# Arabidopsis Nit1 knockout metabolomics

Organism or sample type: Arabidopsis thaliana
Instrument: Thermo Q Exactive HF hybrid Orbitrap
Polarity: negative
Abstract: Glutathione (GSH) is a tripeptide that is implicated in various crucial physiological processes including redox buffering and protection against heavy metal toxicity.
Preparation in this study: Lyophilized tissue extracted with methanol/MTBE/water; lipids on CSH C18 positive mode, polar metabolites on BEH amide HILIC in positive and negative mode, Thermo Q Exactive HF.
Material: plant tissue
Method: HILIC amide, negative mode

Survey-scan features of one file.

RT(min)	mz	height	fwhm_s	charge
9.36	135.017	3.2e5	5	-
9.37	496.179	2.6e6	1	-
9.37	341.109	2.4e6	3	1
9.37	135.048	9.9e5	6	-
9.37	88.039	6.7e5	7	-
9.38	179.055	2.2e6	7	-
9.38	515.221	1.6e6	2	-
9.38	619.306	9.1e5	7	-
9.38	328.174	8.0e5	3	-
9.38	502.286	6.4e5	3	-
9.38	241.092	6.1e5	7	-
9.38	155.058	5.0e5	2	-
9.38	170.355	4.9e5	3	-
9.38	175.918	4.5e5	3	-
9.38	232.167	3.9e5	2	-
9.38	93.045	3.2e5	2	-
9.38	114.055	2.7e5	3	-
9.38	271.081	2.8e6	5	1
9.38	695.441	2.4e6	3	1
9.38	91.002	1.6e6	3	-
9.38	445.193	1.2e6	5	-
9.38	187.083	6.1e5	3	-
9.38	172.479	5.8e5	4	-
9.38	173.731	5.6e5	3	3
9.38	145.061	4.7e5	10	-
9.38	86.804	3.4e5	3	-
9.38	356.171	3.1e5	5	-
9.39	132.085	2.3e6	3	1
9.39	410.212	1.2e6	4	-
9.39	132.079	4.0e5	2	-
9.41	175.921	3.6e5	3	-
9.41	369.198	2.8e5	8	-
9.41	236.100	2.2e6	5	1
9.41	209.066	1.7e6	7	-
9.41	253.057	9.2e5	4	-
9.41	219.109	2.6e5	3	-
9.42	584.324	1.1e6	7	1
9.42	101.023	8.5e5	10	-
9.42	154.998	4.8e5	9	-
9.42	173.087	3.7e5	4	-
9.42	131.045	3.6e5	15	-
9.44	355.088	3.8e5	2	-
9.44	607.247	2.8e5	2	-
9.46	549.168	4.0e6	2	1
9.46	241.012	2.4e6	2	1
9.46	669.211	8.2e5	2	1
9.46	677.275	7.6e5	2	1
9.46	503.162	5.7e5	2	1
9.46	636.200	3.9e5	2	-
9.46	184.985	3.1e5	9	-
9.46	62.907	2.6e5	2	-
9.47	601.140	6.4e5	2	1
9.47	273.038	1.9e6	3	1
9.47	242.078	3.3e5	4	-
9.49	274.105	1.0e6	2	1
9.50	135.029	1.1e6	9	-
9.50	282.065	3.6e5	2	1
9.50	128.034	1.9e6	7	-
9.50	334.126	7.2e5	2	1
9.50	299.096	4.6e5	7	-
9.50	135.017	3.5e5	10	-
9.50	397.121	2.9e5	2	-
9.50	133.018	2.7e5	4	-
9.50	362.051	2.5e5	3	-
9.51	100.932	3.1e5	26	-
9.51	254.015	2.5e5	5	-
9.53	247.057	5.0e5	3	-
9.54	115.002	2.7e6	6	1
9.54	147.029	2.3e6	5	1
9.54	135.029	1.7e6	14	1
9.54	151.006	1.6e6	9	1
9.54	135.048	1.3e6	6	1
9.54	207.051	1.1e6	15	-
9.54	163.060	1.1e6	3	1
9.54	223.046	1.1e6	15	-
9.54	101.023	8.3e5	6	-
9.54	271.105	7.6e5	5	1
9.54	129.018	7.2e5	3	-
9.54	105.018	7.0e5	14	-
9.54	159.964	6.9e5	10	-
9.54	294.083	6.8e5	6	1
9.54	173.008	6.8e5	14	-
9.54	194.946	6.7e5	7	-
9.54	188.056	6.6e5	3	1
9.54	88.039	6.6e5	5	-
9.54	275.041	6.5e5	20	-
9.54	89.023	5.8e5	19	-
9.54	71.012	5.2e5	9	-
9.54	112.984	5.1e5	9	-
9.54	146.045	5.1e5	8	-
9.54	145.061	4.5e5	4	-
9.54	150.048	4.5e5	3	1
9.54	175.024	4.4e5	14	-
9.54	87.007	4.4e5	8	-
9.54	165.031	4.3e5	3	-
9.54	250.018	4.1e5	6	-
9.54	165.033	4.0e5	4	-
9.54	217.057	3.9e5	7	-
9.54	165.000	3.8e5	3	-
9.54	176.935	3.8e5	8	-
9.54	165.048	3.4e5	3	-
9.54	174.040	3.3e5	6	-
9.54	201.087	3.1e5	3	-
9.54	158.045	3.0e5	3	-
9.54	195.033	2.8e5	9	-
9.54	234.025	2.7e5	7	-
9.54	195.040	2.5e5	3	-
9.54	75.007	2.5e5	11	-
9.54	199.069	3.1e5	3	-
9.54	165.046	2.6e5	9	-
9.55	258.038	3.7e6	2	1
9.55	213.078	4.5e5	6	-
9.56	78.958	6.0e5	5	-
9.56	351.141	4.2e5	2	1
9.57	259.022	3.6e6	5	1
9.57	146.965	2.5e6	3	-
9.57	134.016	1.2e6	12	-
9.57	260.089	8.7e5	4	-
9.57	357.000	5.4e5	5	1
9.57	242.078	4.1e5	2	-
9.57	217.991	2.7e5	7	-
9.59	331.126	2.6e5	2	-
9.60	289.033	1.5e6	4	1
9.60	202.119	5.1e5	2	-
9.60	254.015	2.6e5	11	-
9.60	459.136	6.2e5	2	1
9.60	201.051	2.8e5	4	-
9.61	422.088	5.8e5	3	1
9.63	78.958	4.1e5	5	-
9.63	344.074	2.5e5	3	-
9.64	181.946	3.1e5	11	-
9.65	404.105	3.3e6	3	1
9.65	387.115	1.9e6	2	1
9.65	341.109	6.7e5	2	1
9.65	439.086	6.3e5	2	1
9.65	605.194	2.5e5	2	-
9.66	342.088	3.3e5	3	-
9.67	129.018	8.3e5	4	-
9.67	112.984	5.0e5	9	-
9.67	357.104	2.8e5	6	1
9.68	151.006	9.8e5	5	-
9.68	147.029	7.9e5	16	-
9.68	191.055	2.8e5	16	-
9.68	101.023	7.9e5	13	-
9.68	662.103	5.5e5	3	1
9.68	540.054	3.0e5	3	1
9.69	305.045	1.6e6	13	1
9.69	115.002	1.1e6	14	-
9.69	129.018	9.4e5	4	1
9.69	203.019	7.5e5	9	1
9.69	325.078	3.3e5	3	1
9.69	246.073	3.3e5	2	-
9.69	232.046	2.8e5	16	-
9.69	87.007	2.8e5	13	-
9.69	111.008	2.6e5	13	-
9.70	418.084	3.0e5	4	1
9.72	399.046	3.5e5	2	-
9.72	519.052	3.1e6	2	1
9.72	96.968	2.5e6	9	-
9.72	357.000	1.0e6	4	1
9.72	615.119	7.4e5	3	1
9.72	322.018	6.4e5	4	1
9.72	231.931	4.7e5	25	-
9.72	335.157	4.3e5	7	-
9.72	78.958	3.9e5	9	-
9.72	481.060	3.8e5	3	-
9.72	319.031	3.1e5	22	-
9.73	355.088	1.9e6	5	1
9.73	500.102	2.8e5	2	1
9.75	593.090	1.4e6	2	1
9.75	302.147	4.6e5	2	1
9.75	198.017	3.5e5	4	-
9.75	689.156	2.7e5	1	-
9.75	667.127	1.8e6	2	1
9.75	83.264	3.4e5	2	-
9.76	447.004	8.2e5	2	-
9.76	372.967	2.5e5	2	-
9.77	114.932	1.5e6	2	-
9.77	334.975	1.3e6	2	1
9.77	113.935	2.9e5	2	-
9.79	96.959	3.1e5	11	-
9.80	132.029	9.9e5	4	-
9.80	269.055	2.4e6	4	1
9.82	129.018	9.0e5	4	-
9.82	112.984	5.3e5	5	-
9.82	643.174	2.9e5	4	1
9.82	159.029	2.5e5	22	-
9.83	209.030	2.6e6	5	1
9.83	128.034	2.0e6	24	-
9.83	606.075	1.2e6	2	1
9.83	261.073	1.0e6	5	1
9.83	115.003	9.3e5	3	-
9.83	134.016	6.5e5	5	-
9.84	146.965	1.1e6	5	-
9.84	260.125	9.6e5	2	1
9.84	174.955	2.9e5	18	-
9.84	288.131	2.5e5	2	-
9.85	289.116	1.1e6	2	-
9.85	184.985	3.8e5	4	-
9.85	181.937	3.4e5	2	-
